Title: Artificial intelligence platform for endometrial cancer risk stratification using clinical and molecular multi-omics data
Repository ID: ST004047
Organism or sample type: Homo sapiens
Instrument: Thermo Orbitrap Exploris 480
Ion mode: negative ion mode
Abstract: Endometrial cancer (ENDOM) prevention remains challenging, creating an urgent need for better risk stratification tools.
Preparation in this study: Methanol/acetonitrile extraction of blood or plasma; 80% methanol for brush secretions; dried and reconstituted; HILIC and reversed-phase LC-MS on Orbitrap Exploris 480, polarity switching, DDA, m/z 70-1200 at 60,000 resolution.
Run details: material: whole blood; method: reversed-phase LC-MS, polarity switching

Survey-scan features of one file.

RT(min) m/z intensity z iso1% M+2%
10.83 580.362 1.6e6 1 30 -
10.83 417.017 1.1e6 - - -
10.83 361.236 1.0e6 1 25 -
10.83 309.280 9.9e5 - - -
10.83 337.236 9.1e5 - - -
10.83 365.268 8.1e5 - - -
10.83 636.349 7.5e5 - - -
10.83 476.278 7.2e5 - - -
10.83 816.576 6.1e5 1 42 -
10.83 164.889 6.0e5 - - -
10.83 268.933 5.7e5 - - -
10.83 447.348 5.5e5 - - -
10.84 127.001 6.3e6 1 4 -
10.84 200.945 1.5e6 - - -
10.84 291.007 1.2e6 - - -
10.84 282.948 6.9e5 - - -
10.85 373.011 9.7e5 - - -
10.85 129.976 8.9e5 - - -
10.85 332.996 6.5e5 - - -
10.86 101.061 1.8e6 - - -
10.88 112.986 6.2e6 - - -
10.88 340.000 2.9e6 - - -
10.88 174.002 2.3e6 - - -
10.88 132.030 1.7e6 - - -
10.88 341.999 1.7e6 - - -
10.88 367.158 1.7e6 - - -
10.88 116.972 1.6e6 - - -
10.88 369.174 1.3e6 - - -
10.88 242.000 1.1e6 - - -
10.88 134.047 9.7e5 - - -
10.88 300.005 9.4e5 - - -
10.88 154.012 9.0e5 - - -
10.88 126.905 8.0e5 - - -
10.88 156.991 7.6e5 - - -
10.88 87.009 7.4e5 - - -
10.88 88.040 5.9e5 - - -
10.88 118.970 5.8e5 - - -
10.89 305.023 3.3e6 1 9 -
10.89 223.020 1.9e6 1 11 -
10.91 96.970 2.1e6 - - -
10.91 335.035 1.0e6 - - -
10.91 73.029 6.0e5 - - -
10.92 313.053 2.0e6 1 21 10
10.92 156.023 5.7e5 - - -
10.92 455.014 5.4e5 - - -
10.93 368.985 1.6e6 - - -
10.93 370.980 6.3e5 1 17 -
10.93 450.988 5.6e5 - - -
10.94 96.970 2.0e6 - - -
10.94 164.012 1.2e6 - - -
10.94 172.998 1.1e6 - - -
10.94 351.013 9.5e5 1 14 -
10.94 282.958 5.9e5 - - -
10.95 161.010 6.1e5 - - -
10.96 187.010 1.2e6 1 12 19
10.97 283.029 2.3e6 - - -
10.97 115.076 8.2e5 - - -
10.98 447.035 6.0e5 1 23 15
11.01 359.015 2.0e6 1 20 15
11.01 284.990 1.1e6 - - -
11.01 365.032 9.4e5 1 21 -
11.01 366.994 8.4e5 - - -
11.01 176.988 6.0e5 - - -
11.01 360.976 5.5e5 - - -
11.02 202.987 5.5e6 1 5 2
11.02 217.039 2.3e6 - - -
11.02 538.998 8.8e5 - - -
11.02 448.996 7.0e5 1 16 -
11.02 217.017 7.0e5 - - -
11.02 218.999 6.6e5 - - -
11.02 217.014 5.5e5 - - -
11.04 234.976 3.4e6 1 7 42
11.04 545.015 8.3e5 - - -
11.04 143.991 6.7e5 - - -
11.04 375.996 5.6e5 1 22 -
11.08 74.025 3.0e6 - - -
11.12 103.040 7.5e5 - - -
11.12 367.158 6.9e5 - - -
11.18 103.040 7.0e5 - - -
11.20 89.024 3.5e6 - - -
11.23 116.972 6.2e5 - - -
11.26 101.061 9.8e5 - - -
11.27 96.960 1.1e6 - - -
11.27 116.972 9.0e5 - - -
11.27 112.986 7.4e5 - - -
11.30 101.061 9.1e5 - - -
11.31 103.040 9.2e5 - - -
11.32 89.024 4.0e6 - - -
11.33 96.960 9.7e5 - - -
11.35 74.025 2.5e6 - - -
11.35 116.972 8.2e5 - - -
11.39 96.970 1.6e6 - - -
11.49 96.970 1.6e6 - - -
11.53 103.040 9.6e5 - - -
11.53 116.972 7.3e5 - - -
11.56 74.025 2.3e6 - - -
11.56 96.970 1.7e6 - - -
11.58 116.972 7.4e5 - - -
11.59 89.024 4.1e6 - - -
11.63 96.970 1.7e6 - - -
11.65 103.040 9.9e5 - - -
11.67 291.083 5.7e6 1 10 -
11.67 215.067 1.3e6 - - -
11.67 96.960 1.2e6 - - -
11.67 313.065 1.2e6 - - -
11.67 116.972 9.3e5 - - -
11.67 335.047 7.0e5 - - -
11.71 96.960 1.0e6 - - -
11.71 116.972 6.7e5 - - -
11.71 101.061 6.2e5 - - -
11.84 74.025 1.6e6 - - -
11.84 116.972 7.3e5 - - -
11.87 96.960 1.0e6 - - -
11.88 103.040 1.0e6 - - -
